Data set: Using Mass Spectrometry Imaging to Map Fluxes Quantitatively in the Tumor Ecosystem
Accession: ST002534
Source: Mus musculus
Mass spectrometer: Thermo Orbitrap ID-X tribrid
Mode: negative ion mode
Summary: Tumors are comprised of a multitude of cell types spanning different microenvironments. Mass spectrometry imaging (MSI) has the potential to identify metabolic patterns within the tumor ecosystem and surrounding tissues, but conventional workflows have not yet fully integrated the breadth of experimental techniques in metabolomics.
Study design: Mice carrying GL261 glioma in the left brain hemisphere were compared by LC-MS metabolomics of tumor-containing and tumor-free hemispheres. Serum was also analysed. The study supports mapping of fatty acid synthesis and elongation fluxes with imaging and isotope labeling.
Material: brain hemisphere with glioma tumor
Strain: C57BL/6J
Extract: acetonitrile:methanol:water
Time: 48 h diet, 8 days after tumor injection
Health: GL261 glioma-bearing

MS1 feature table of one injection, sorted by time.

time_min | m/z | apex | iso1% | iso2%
13.94 | 196.936 | 4.6e3 | - | -
13.94 | 138.935 | 4.4e3 | - | -
13.94 | 586.822 | 3.2e3 | - | -
13.94 | 564.840 | 2.6e3 | - | -
13.94 | 608.805 | 2.4e3 | - | -
13.94 | 87.045 | 1.7e3 | - | -
13.94 | 234.932 | 1.4e3 | - | -
13.97 | 191.020 | 1.4e4 | 8 | -
13.97 | 194.906 | 8.4e3 | - | -
13.97 | 93.019 | 6.3e3 | - | -
13.97 | 166.957 | 3.7e3 | - | -
13.97 | 74.025 | 2.1e3 | - | -
14.00 | 126.905 | 1.1e4 | - | -
14.00 | 90.971 | 5.8e3 | - | -
14.00 | 94.990 | 5.7e3 | - | -
14.00 | 218.920 | 2.0e3 | - | -
14.00 | 96.960 | 1.8e3 | - | -
14.04 | 214.937 | 7.6e3 | - | -
14.04 | 102.056 | 2.7e3 | - | -
14.07 | 157.123 | 5.6e3 | - | -
14.07 | 134.047 | 5.4e3 | - | -
14.07 | 158.950 | 5.2e3 | - | -
14.07 | 608.806 | 2.3e3 | - | -
14.07 | 110.025 | 1.6e3 | - | -
14.07 | 516.826 | 1.4e3 | - | -
14.10 | 87.009 | 6.0e3 | - | -
14.10 | 157.949 | 4.8e3 | - | -
14.10 | 178.051 | 4.4e3 | - | -
14.10 | 99.020 | 4.2e3 | - | -
14.10 | 85.030 | 4.1e3 | - | -
14.10 | 130.087 | 4.0e3 | - | -
14.10 | 121.029 | 3.8e3 | - | -
14.10 | 115.040 | 2.6e3 | - | -
14.10 | 216.922 | 2.3e3 | - | -
14.10 | 154.947 | 2.1e3 | - | -
14.10 | 99.926 | 1.8e3 | - | -
14.10 | 234.932 | 1.8e3 | - | -
14.10 | 91.030 | 1.8e3 | - | -
14.14 | 94.980 | 1.9e4 | - | -
14.14 | 90.971 | 7.1e3 | - | -
